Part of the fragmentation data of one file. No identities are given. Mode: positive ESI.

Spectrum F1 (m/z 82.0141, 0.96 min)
mz 71.0297 abund 999
mz 62.0245 abund 650
mz 82.0143 abund 236
mz 56.0501 abund 233
mz 67.9987 abund 168
mz 66.0061 abund 93
mz 69.9510 abund 83

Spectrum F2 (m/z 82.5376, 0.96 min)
mz 56.0502 abund 999
mz 71.0297 abund 936

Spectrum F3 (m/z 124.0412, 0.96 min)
mz 82.0143 abund 999
mz 100.0247 abund 626
mz 124.0395 abund 505
mz 80.0500 abund 481
mz 80.0348 abund 453
mz 71.0297 abund 377
mz 84.0118 abund 365
mz 70.0132 abund 259
mz 96.0447 abund 231
mz 67.0547 abund 225
mz 83.0151 abund 193
mz 109.9782 abund 191
mz 84.0449 abund 185
mz 58.0037 abund 152

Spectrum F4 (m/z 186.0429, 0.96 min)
mz 141.0699 abund 999
mz 115.0545 abund 339
mz 146.0600 abund 212
mz 88.0220 abund 190
mz 121.0078 abund 184
mz 163.0181 abund 179
mz 78.9975 abund 148
mz 60.9871 abund 132
mz 139.0182 abund 119
mz 181.0286 abund 115
mz 84.0448 abund 93
mz 95.0496 abund 87
mz 128.0495 abund 80
mz 55.0549 abund 79

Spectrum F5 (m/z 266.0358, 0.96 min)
mz 219.0198 abund 999
mz 201.0096 abund 820
mz 140.9883 abund 397
mz 101.0086 abund 369

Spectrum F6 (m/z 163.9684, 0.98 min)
mz 82.0143 abund 999
mz 100.0247 abund 737
mz 123.0404 abund 222

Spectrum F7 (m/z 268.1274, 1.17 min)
mz 136.0618 abund 999

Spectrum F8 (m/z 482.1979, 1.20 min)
mz 482.1977 abund 999
mz 380.1450 abund 337
mz 398.1555 abund 139
mz 302.1344 abund 134
mz 70.0657 abund 88
mz 241.1182 abund 81
mz 150.0914 abund 69
mz 81.0340 abund 63
mz 194.0812 abund 59
mz 362.1343 abund 58
mz 162.0914 abund 47
mz 260.1131 abund 44
mz 95.0495 abund 41
mz 334.1398 abund 41

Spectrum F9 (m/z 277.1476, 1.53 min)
mz 147.0440 abund 999
mz 138.0549 abund 384
mz 119.0493 abund 373
mz 114.1028 abund 214
mz 91.0546 abund 191
mz 218.1175 abund 152
mz 168.0654 abund 141
mz 72.0813 abund 79
mz 86.0969 abund 67
mz 69.0341 abund 39
mz 109.0286 abund 35
mz 56.0501 abund 34
mz 60.0562 abund 31

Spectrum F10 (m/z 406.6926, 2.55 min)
mz 380.1780 abund 999
mz 364.6716 abund 966
mz 397.6872 abund 487
mz 70.0657 abund 331
mz 84.0449 abund 302
mz 130.0652 abund 239
mz 98.0604 abund 206
mz 188.0706 abund 204
mz 74.0606 abund 198
mz 159.0916 abund 184
mz 136.0394 abund 183
mz 112.0871 abund 162
mz 357.6631 abund 159
mz 80.0500 abund 149

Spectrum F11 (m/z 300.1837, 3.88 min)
mz 89.0601 abund 999
mz 283.1749 abund 995
mz 133.0860 abund 589
mz 70.0657 abund 231
mz 177.1121 abund 216
mz 219.1290 abund 129
mz 211.1188 abund 123
mz 81.0340 abund 91
mz 122.0602 abund 83
mz 152.0706 abund 82
mz 112.0872 abund 78
mz 95.0860 abund 68
mz 55.0549 abund 52
mz 74.0970 abund 44

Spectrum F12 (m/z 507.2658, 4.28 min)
mz 423.2231 abund 999
mz 489.2550 abund 831
mz 453.2337 abund 771
mz 193.0606 abund 622
mz 86.0968 abund 590
mz 223.0711 abund 416
mz 205.0607 abund 335
mz 306.1445 abund 265
mz 165.0657 abund 257
mz 72.0813 abund 215
mz 336.1549 abund 214
mz 241.0815 abund 199
mz 177.0657 abund 198
mz 345.2124 abund 195

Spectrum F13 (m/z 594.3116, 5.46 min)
mz 271.0598 abund 999
mz 433.1126 abund 594
mz 235.1691 abund 245
mz 253.1797 abund 177
mz 217.1586 abund 69
mz 576.2765 abund 60
mz 145.0496 abund 57
mz 85.0289 abund 49
mz 179.1067 abund 46
mz 161.0961 abund 45
mz 127.0391 abund 36
mz 325.1129 abund 32

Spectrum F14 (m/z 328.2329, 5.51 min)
mz 89.0602 abund 999
mz 203.0702 abund 907
mz 137.0597 abund 850
mz 312.2095 abund 756
mz 98.9845 abund 719
mz 175.0753 abund 529
mz 59.0498 abund 352
mz 115.0545 abund 314
mz 147.1015 abund 255
mz 299.1276 abund 221
mz 151.0390 abund 158
mz 107.0495 abund 153
mz 191.1278 abund 143
mz 121.1012 abund 137

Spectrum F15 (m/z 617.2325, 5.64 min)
mz 209.0807 abund 999
mz 589.2374 abund 736
mz 419.1708 abund 232
mz 149.0598 abund 176
mz 86.0967 abund 136

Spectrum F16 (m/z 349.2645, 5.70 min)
mz 114.0916 abund 999
mz 349.2644 abund 186
mz 96.0811 abund 129
mz 69.0705 abund 84
mz 228.1593 abund 82
mz 340.2593 abund 74
mz 209.1648 abund 67
mz 322.2487 abund 55
mz 79.0547 abund 46
mz 132.1020 abund 32

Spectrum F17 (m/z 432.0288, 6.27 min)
mz 162.0760 abund 999
mz 144.0655 abund 407
mz 180.0866 abund 393
mz 414.0179 abund 282
mz 252.9492 abund 270
mz 96.0448 abund 221
mz 84.0449 abund 187
mz 72.0450 abund 152
mz 126.0551 abund 124
mz 347.9861 abund 111
mz 60.0451 abund 85
mz 98.0604 abund 72
mz 293.9759 abund 70
mz 69.0341 abund 52

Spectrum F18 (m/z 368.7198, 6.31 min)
mz 89.0601 abund 999
mz 133.0860 abund 468
mz 69.0341 abund 338
mz 99.0444 abund 174
mz 177.1121 abund 163
mz 360.2061 abund 163
mz 261.1335 abund 162
mz 219.1227 abund 150
mz 111.0443 abund 125
mz 151.0964 abund 116
mz 197.1096 abund 110
mz 83.0496 abund 105
mz 73.0653 abund 91
mz 310.1408 abund 71

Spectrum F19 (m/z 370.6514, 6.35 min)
mz 310.1415 abund 999
mz 370.6513 abund 597
mz 295.1363 abund 572
mz 164.0706 abund 357
mz 136.0757 abund 260
mz 122.0602 abund 257
mz 259.1440 abund 236
mz 108.0811 abund 129
mz 76.0221 abund 128
mz 196.0428 abund 127
mz 241.1333 abund 121
mz 362.1861 abund 107
mz 93.0703 abund 94
mz 58.9957 abund 94

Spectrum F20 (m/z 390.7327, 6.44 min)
mz 89.0601 abund 999
mz 133.0860 abund 422
mz 149.0233 abund 335
mz 69.0341 abund 272
mz 167.0702 abund 252
mz 382.2193 abund 232
mz 99.0444 abund 165
mz 239.1491 abund 151
mz 111.0443 abund 108
mz 73.0290 abund 103
mz 155.0702 abund 101
mz 83.0497 abund 93
mz 197.1093 abund 69
mz 57.0705 abund 52

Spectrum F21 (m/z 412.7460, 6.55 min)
mz 89.0602 abund 999
mz 133.0860 abund 471
mz 69.0341 abund 294
mz 404.2325 abund 279
mz 177.1121 abund 183
mz 99.0444 abund 156
mz 241.1359 abund 126
mz 111.0443 abund 123
mz 263.1487 abund 119
mz 219.1225 abund 115
mz 73.0290 abund 94
mz 285.1620 abund 90
mz 155.0702 abund 78
mz 307.1753 abund 74

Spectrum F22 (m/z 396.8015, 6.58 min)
mz 114.0916 abund 999
mz 396.8011 abund 540
mz 96.0812 abund 161
mz 228.1594 abund 129
mz 69.0705 abund 80
mz 109.1015 abund 65
mz 209.1648 abund 65
mz 341.2433 abund 61
mz 321.2647 abund 38
mz 79.0548 abund 36
mz 132.1021 abund 35
mz 245.1858 abund 32
mz 331.2531 abund 32

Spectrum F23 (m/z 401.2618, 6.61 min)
mz 89.0602 abund 999
mz 384.2350 abund 609
mz 133.0860 abund 606
mz 177.1121 abund 261
mz 73.0290 abund 199
mz 221.1382 abund 165
mz 243.1514 abund 149
mz 102.0679 abund 124
mz 199.1252 abund 119
mz 155.0990 abund 107
mz 124.0809 abund 104
mz 80.0550 abund 102
mz 58.0420 abund 85
mz 330.1097 abund 46

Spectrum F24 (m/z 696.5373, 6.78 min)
mz 548.4156 abund 999
mz 322.2488 abund 780
mz 209.1650 abund 538
mz 114.0916 abund 294

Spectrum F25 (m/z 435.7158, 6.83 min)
mz 70.0657 abund 999
mz 244.1291 abund 332
mz 89.0602 abund 255
mz 426.7102 abund 198
mz 417.7050 abund 170
mz 120.0809 abund 168
mz 147.0764 abund 167
mz 133.0860 abund 155
mz 394.1961 abund 118
mz 227.1025 abund 111
mz 84.0449 abund 100
mz 177.1121 abund 90
mz 212.1281 abund 80
mz 311.1751 abund 77

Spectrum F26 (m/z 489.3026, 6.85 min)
mz 89.0601 abund 999
mz 480.8008 abund 956
mz 133.0860 abund 692
mz 177.1121 abund 348
mz 221.1382 abund 179
mz 73.0290 abund 174
mz 80.0549 abund 163
mz 199.1252 abund 131
mz 155.0990 abund 125
mz 265.1645 abund 94
mz 102.0679 abund 71
mz 124.0807 abund 69
mz 339.7170 abund 42

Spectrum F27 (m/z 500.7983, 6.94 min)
mz 89.0602 abund 999
mz 133.0860 abund 558
mz 492.2859 abund 288
mz 177.1121 abund 224
mz 111.0443 abund 175
mz 253.1798 abund 155
mz 99.0445 abund 139
mz 235.1690 abund 106
mz 155.0703 abund 101
mz 315.6886 abund 95
mz 285.1620 abund 85
mz 73.0290 abund 85
mz 395.2286 abund 58

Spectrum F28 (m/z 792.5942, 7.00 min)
mz 435.3319 abund 999
mz 322.2485 abund 951
mz 548.4164 abund 833
mz 209.1646 abund 718
mz 114.0914 abund 363

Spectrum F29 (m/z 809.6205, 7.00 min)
mz 322.2487 abund 999
mz 209.1649 abund 867
mz 92.0053 abund 763
mz 76.0804 abund 629

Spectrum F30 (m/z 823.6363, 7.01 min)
mz 193.0858 abund 999
mz 322.2486 abund 452

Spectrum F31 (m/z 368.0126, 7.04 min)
mz 116.0708 abund 999
mz 70.0657 abund 515
mz 252.9492 abund 94
mz 184.9596 abund 68

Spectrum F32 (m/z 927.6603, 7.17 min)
mz 927.6605 abund 999

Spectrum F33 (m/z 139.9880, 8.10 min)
mz 98.9846 abund 999
mz 56.9655 abund 346
mz 81.0452 abund 192
mz 100.0397 abund 186
mz 122.0717 abund 182
mz 115.0545 abund 169
mz 57.9355 abund 149
mz 95.0608 abund 141
mz 67.0548 abund 130
mz 65.0392 abund 128
mz 97.0652 abund 104
mz 93.0452 abund 104
mz 112.0396 abund 100
mz 83.0496 abund 89

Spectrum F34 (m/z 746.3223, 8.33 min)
mz 211.0964 abund 999
mz 167.0702 abund 737
mz 405.1904 abund 216
mz 85.0289 abund 40

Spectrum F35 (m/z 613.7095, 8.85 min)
mz 215.1277 abund 999
mz 602.3631 abund 961
mz 608.3685 abund 901
mz 133.0860 abund 664
mz 613.7100 abund 513
mz 177.1121 abund 275
mz 259.1538 abund 177
mz 303.1800 abund 156
mz 459.2795 abund 134
mz 415.2553 abund 122
mz 503.3066 abund 118
mz 567.3387 abund 112
mz 283.1752 abund 109
mz 331.1754 abund 104

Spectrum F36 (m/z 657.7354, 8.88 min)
mz 652.3943 abund 999
mz 215.1277 abund 651
mz 646.3889 abund 530
mz 640.7145 abund 221
mz 177.1121 abund 204
mz 303.1801 abund 143
mz 415.2531 abund 103
mz 259.1537 abund 97
mz 371.2271 abund 88
mz 476.3060 abund 85
mz 547.3329 abund 74
mz 520.3322 abund 70
mz 564.3586 abund 67
mz 187.1141 abund 65

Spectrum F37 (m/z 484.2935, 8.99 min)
mz 215.1278 abund 999
mz 466.7748 abund 768
mz 89.0602 abund 509
mz 121.0756 abund 296
mz 133.0860 abund 269
mz 99.0444 abund 206
mz 111.0444 abund 141
mz 125.0963 abund 140
mz 83.0497 abund 132
mz 484.2906 abund 132
mz 197.1173 abund 120
mz 390.7324 abund 111
mz 177.1122 abund 105
mz 259.1540 abund 102

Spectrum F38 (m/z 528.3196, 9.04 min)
mz 215.1277 abund 999
mz 511.3024 abund 607
mz 528.3196 abund 521
mz 89.0602 abund 516
mz 133.0860 abund 290
mz 121.0755 abund 262
mz 99.0444 abund 168
mz 502.2885 abund 161
mz 111.0443 abund 126
mz 125.0962 abund 121
mz 177.1122 abund 115
mz 197.1172 abund 107
mz 259.1538 abund 104
mz 83.0496 abund 93

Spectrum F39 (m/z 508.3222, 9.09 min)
mz 215.1277 abund 999
mz 89.0601 abund 571
mz 490.8034 abund 559
mz 121.0755 abund 503
mz 508.3214 abund 360
mz 133.0860 abund 337
mz 177.1121 abund 164
mz 482.2903 abund 119
mz 125.0963 abund 110
mz 97.1016 abund 106
mz 259.1541 abund 87
mz 73.0290 abund 87
mz 303.1800 abund 81
mz 104.1073 abund 68

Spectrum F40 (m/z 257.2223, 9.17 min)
mz 132.9583 abund 999
mz 240.1956 abund 953
mz 191.9714 abund 856
mz 150.9688 abund 416
mz 72.9377 abund 395
mz 214.9874 abund 360
mz 90.9481 abund 230
mz 69.0705 abund 219
mz 173.9847 abund 192
mz 55.0549 abund 185
mz 95.0859 abund 185
mz 81.0704 abund 184
mz 121.1013 abund 90
mz 114.9477 abund 86

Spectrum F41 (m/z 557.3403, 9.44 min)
mz 229.1433 abund 999
mz 557.3401 abund 975
mz 89.0601 abund 481
mz 540.3229 abund 470
mz 133.0860 abund 277
mz 128.0832 abund 265
mz 177.1121 abund 122
mz 99.0444 abund 115
mz 211.1329 abund 107
mz 111.0443 abund 100
mz 121.1013 abund 90
mz 273.1693 abund 89
mz 81.0703 abund 67
mz 317.1956 abund 65

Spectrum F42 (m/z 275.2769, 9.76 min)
mz 88.0762 abund 999
mz 70.0657 abund 795
mz 106.0866 abund 779
mz 57.0706 abund 518

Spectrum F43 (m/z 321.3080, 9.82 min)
mz 258.2700 abund 999
mz 70.0657 abund 360
mz 89.0794 abund 355
mz 57.0706 abund 240

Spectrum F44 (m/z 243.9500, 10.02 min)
mz 200.9367 abund 999
mz 68.9977 abund 580
mz 94.0416 abund 562
mz 144.9469 abund 490
mz 118.0414 abund 356

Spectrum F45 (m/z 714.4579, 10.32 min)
mz 323.2578 abund 999
mz 703.1130 abund 978
mz 697.1071 abund 504
mz 279.2317 abund 343
mz 573.4875 abund 298
mz 599.5031 abund 227
mz 177.1121 abund 216
mz 691.4346 abund 82
mz 459.2792 abund 77
mz 371.2267 abund 77
mz 520.3329 abund 71
mz 221.1384 abund 70
mz 415.2533 abund 69
mz 503.3051 abund 67

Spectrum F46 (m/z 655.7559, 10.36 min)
mz 644.4114 abund 999
mz 323.2578 abund 945
mz 638.4048 abund 533
mz 279.2316 abund 392
mz 177.1121 abund 230
mz 632.7334 abund 106
mz 503.3075 abund 99
mz 415.2534 abund 89
mz 221.1384 abund 81
mz 564.3596 abund 80
mz 650.0804 abund 78
mz 371.2278 abund 74
mz 261.2213 abund 72
mz 239.1488 abund 67

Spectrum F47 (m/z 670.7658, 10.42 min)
mz 323.2578 abund 999
mz 659.0868 abund 973
mz 653.0818 abund 557
mz 279.2317 abund 399
mz 177.1121 abund 226
mz 415.2531 abund 104
mz 547.3328 abund 98
mz 573.4880 abund 97
mz 459.2797 abund 92
mz 371.2271 abund 91
mz 239.1490 abund 81
mz 261.2213 abund 80
mz 221.1382 abund 76
mz 503.3058 abund 71

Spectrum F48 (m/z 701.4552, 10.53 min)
mz 323.2576 abund 999
mz 133.0859 abund 266
mz 684.4379 abund 210
mz 279.2316 abund 107
mz 177.1120 abund 95
mz 99.0443 abund 76
mz 688.4370 abund 70
mz 675.4324 abund 64
mz 109.1014 abund 57
mz 305.2472 abund 52
mz 155.0701 abund 44
mz 261.2210 abund 34
mz 121.1012 abund 33

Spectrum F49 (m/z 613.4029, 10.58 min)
mz 323.2577 abund 999
mz 596.3859 abund 437
mz 89.0601 abund 324
mz 133.0859 abund 226
mz 279.2315 abund 173
mz 99.0444 abund 96
mz 95.0859 abund 94
mz 587.3786 abund 94
mz 177.1120 abund 79
mz 111.0442 abund 63
mz 155.0702 abund 54
mz 305.2470 abund 52
mz 261.2210 abund 49
mz 147.1167 abund 47

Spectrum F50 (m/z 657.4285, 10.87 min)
mz 657.4284 abund 999
mz 323.2577 abund 830
mz 639.9102 abund 306
mz 133.0859 abund 224
mz 279.2315 abund 118
mz 631.4050 abund 80
mz 177.1120 abund 78
mz 95.0859 abund 62
mz 97.1015 abund 61
mz 111.0443 abund 53
mz 113.0963 abund 45
mz 121.1013 abund 42
mz 155.0701 abund 36
mz 305.2470 abund 32

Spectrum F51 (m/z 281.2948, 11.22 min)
mz 97.0764 abund 999
mz 84.0687 abund 622
mz 240.9493 abund 260
mz 121.0650 abund 247
mz 93.0703 abund 172
mz 107.0858 abund 150
mz 81.0704 abund 148
mz 111.0920 abund 142
mz 67.0549 abund 124
mz 189.1638 abund 115
mz 149.0233 abund 114
mz 55.0549 abund 109
mz 95.0859 abund 106
mz 69.0705 abund 96

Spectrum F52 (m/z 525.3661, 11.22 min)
mz 184.0734 abund 999
mz 323.2580 abund 591
mz 104.1074 abund 436
mz 279.2318 abund 261
mz 87.0445 abund 251
mz 133.0860 abund 165
mz 125.0000 abund 103
mz 95.0860 abund 99
mz 81.0704 abund 88
mz 109.1015 abund 88
mz 155.0704 abund 48

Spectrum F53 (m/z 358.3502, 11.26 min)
mz 88.0762 abund 999
mz 70.0657 abund 991
mz 57.0706 abund 586
mz 106.0866 abund 455
mz 119.0857 abund 96
mz 293.2103 abund 91
mz 169.0493 abund 63

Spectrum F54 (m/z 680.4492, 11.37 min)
mz 680.4496 abund 999
mz 325.2734 abund 761
mz 133.0860 abund 294
mz 307.2628 abund 191
mz 663.4327 abund 163
mz 671.9365 abund 135
mz 668.4309 abund 135
mz 177.1121 abund 108
mz 653.9264 abund 96
mz 638.3971 abund 78
mz 111.0443 abund 73
mz 99.0444 abund 71
mz 343.2840 abund 57
mz 155.0702 abund 48

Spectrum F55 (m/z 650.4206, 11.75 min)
mz 650.4211 abund 999
mz 307.2629 abund 308
mz 632.9026 abund 274
mz 325.2735 abund 216
mz 133.0860 abund 150
mz 610.4027 abund 70
mz 177.1121 abund 58
mz 95.0859 abund 53
mz 99.0444 abund 49
mz 111.0443 abund 47
mz 263.2369 abund 40
mz 245.2262 abund 39
mz 624.8920 abund 37
mz 155.0703 abund 34

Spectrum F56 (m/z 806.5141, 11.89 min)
mz 184.0734 abund 999
mz 89.0601 abund 606

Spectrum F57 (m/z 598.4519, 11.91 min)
mz 325.2734 abund 999
mz 581.4258 abund 365
mz 89.0602 abund 200
mz 307.2630 abund 190
mz 81.0704 abund 165
mz 133.0860 abund 142
mz 95.0859 abund 137
mz 545.4051 abund 125
mz 155.0104 abund 102
mz 109.1014 abund 100
mz 261.2215 abund 97
mz 69.0705 abund 92
mz 123.1170 abund 62
mz 121.1013 abund 62

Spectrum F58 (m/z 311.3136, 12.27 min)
mz 60.0814 abund 999
mz 57.0705 abund 509

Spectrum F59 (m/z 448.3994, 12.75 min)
mz 311.2943 abund 999
mz 57.0705 abund 52
mz 95.0859 abund 45
mz 85.1016 abund 45
mz 103.0757 abund 44
mz 71.0862 abund 43

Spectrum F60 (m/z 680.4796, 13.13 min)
mz 495.2655 abund 999
mz 340.3292 abund 210
mz 89.0602 abund 141
mz 133.0859 abund 85

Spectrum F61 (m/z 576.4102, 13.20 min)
mz 321.2422 abund 999
mz 89.0602 abund 99
mz 133.0857 abund 61
mz 119.0858 abund 49
mz 69.0705 abund 31

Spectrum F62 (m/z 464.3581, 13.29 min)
mz 171.1380 abund 999

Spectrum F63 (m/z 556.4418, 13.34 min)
mz 89.0602 abund 999
mz 133.0860 abund 541
mz 177.1121 abund 247
mz 371.2274 abund 176
mz 257.2474 abund 174
mz 301.2734 abund 120
mz 117.0912 abund 90

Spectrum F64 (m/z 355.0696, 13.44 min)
mz 73.0474 abund 999
mz 91.0578 abund 436
mz 114.0736 abund 217
mz 57.0706 abund 203

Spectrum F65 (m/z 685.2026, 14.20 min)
mz 429.0884 abund 999
mz 359.0282 abund 772
mz 73.0474 abund 436
mz 309.2786 abund 381
mz 341.0176 abund 288
mz 239.0948 abund 275
mz 89.0602 abund 229
mz 223.0636 abund 211
mz 285.0094 abund 191
mz 149.0449 abund 186
mz 133.0861 abund 93
mz 167.0554 abund 76
mz 99.0441 abund 35

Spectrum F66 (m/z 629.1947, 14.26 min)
mz 371.1008 abund 999
mz 355.0695 abund 501
mz 283.2629 abund 442
mz 223.0635 abund 415
mz 73.0473 abund 265
mz 445.1196 abund 198
mz 299.0616 abund 159
mz 89.0601 abund 142
mz 167.0553 abund 66
mz 133.0860 abund 65
mz 266.9989 abund 62
mz 114.0736 abund 40

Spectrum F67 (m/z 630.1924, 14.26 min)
mz 372.1017 abund 999
mz 356.0701 abund 455
mz 283.2629 abund 369
mz 223.0636 abund 362
mz 446.1206 abund 246
mz 73.0473 abund 218
mz 297.0822 abund 181
mz 89.0602 abund 154
mz 133.0859 abund 96
mz 596.1575 abund 64
mz 114.0735 abund 56

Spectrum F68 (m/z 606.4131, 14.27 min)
mz 283.2631 abund 999
mz 89.0602 abund 201
mz 133.0860 abund 145
mz 177.1121 abund 71
mz 99.0443 abund 59

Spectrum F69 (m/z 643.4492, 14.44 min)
mz 309.2785 abund 999
mz 133.0860 abund 223
mz 634.9359 abund 178
mz 177.1120 abund 87
mz 221.1384 abund 53

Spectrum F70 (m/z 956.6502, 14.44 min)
mz 89.0601 abund 999
mz 133.0859 abund 992
mz 177.1120 abund 513
mz 219.1224 abund 219
mz 73.0287 abund 127

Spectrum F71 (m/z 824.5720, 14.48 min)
mz 309.2785 abund 999
mz 89.0601 abund 131
mz 133.0860 abund 102
mz 177.1121 abund 43

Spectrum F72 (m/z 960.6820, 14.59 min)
mz 133.0860 abund 999
mz 89.0601 abund 986
mz 177.1121 abund 405
mz 221.1379 abund 155
mz 117.0909 abund 99

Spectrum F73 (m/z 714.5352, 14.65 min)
mz 283.2629 abund 999
mz 89.0602 abund 149
mz 133.0860 abund 120

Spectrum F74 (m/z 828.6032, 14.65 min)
mz 89.0601 abund 999
mz 133.0859 abund 835
mz 117.0910 abund 118

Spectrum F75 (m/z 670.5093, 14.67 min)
mz 89.0602 abund 999
mz 133.0860 abund 778

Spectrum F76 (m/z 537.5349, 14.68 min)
mz 283.2629 abund 999
mz 299.3054 abund 323
mz 521.4045 abund 172
mz 149.0448 abund 75
mz 503.1072 abund 72
mz 89.0601 abund 56
mz 73.0473 abund 52

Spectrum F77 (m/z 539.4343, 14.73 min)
mz 283.2629 abund 999
mz 300.3089 abund 220
mz 521.4046 abund 190
mz 505.1048 abund 113
mz 149.0448 abund 64
mz 73.0473 abund 60
mz 89.0601 abund 58
mz 167.0555 abund 51
mz 133.0859 abund 36

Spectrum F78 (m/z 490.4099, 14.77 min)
mz 89.0601 abund 999
mz 133.0860 abund 872
mz 69.0704 abund 808
mz 81.0703 abund 754

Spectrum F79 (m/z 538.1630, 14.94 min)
mz 283.2629 abund 999
mz 282.2790 abund 359
mz 299.3054 abund 299
mz 521.4047 abund 192
mz 505.1058 abund 95
mz 73.0473 abund 77
mz 149.0449 abund 74
mz 89.0602 abund 57
mz 167.0554 abund 46
mz 346.9727 abund 38
mz 133.0860 abund 32

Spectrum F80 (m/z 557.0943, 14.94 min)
mz 557.0945 abund 999
mz 160.0757 abund 107
mz 89.0602 abund 56
mz 371.2272 abund 43

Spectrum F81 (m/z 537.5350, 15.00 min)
mz 299.0616 abund 999
mz 281.0509 abund 683
mz 503.1076 abund 509
mz 149.0449 abund 445
mz 73.0474 abund 340
mz 221.0843 abund 156
mz 359.0280 abund 132
mz 344.9764 abund 130
mz 326.9654 abund 119
mz 167.0555 abund 107
mz 239.0947 abund 85
mz 91.0579 abund 47

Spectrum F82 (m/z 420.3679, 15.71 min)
mz 57.0706 abund 999
mz 71.0862 abund 665
mz 95.0859 abund 562
mz 85.1016 abund 506

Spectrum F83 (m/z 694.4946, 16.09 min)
mz 551.3286 abund 999
mz 311.2940 abund 290
mz 135.0403 abund 104
mz 80.0367 abund 98

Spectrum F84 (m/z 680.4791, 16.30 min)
mz 496.2688 abund 999
mz 92.0054 abund 42
mz 337.3112 abund 40
mz 57.0705 abund 36

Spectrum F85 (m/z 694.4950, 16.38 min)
mz 551.3281 abund 999

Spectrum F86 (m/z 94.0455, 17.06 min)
mz 71.0296 abund 999
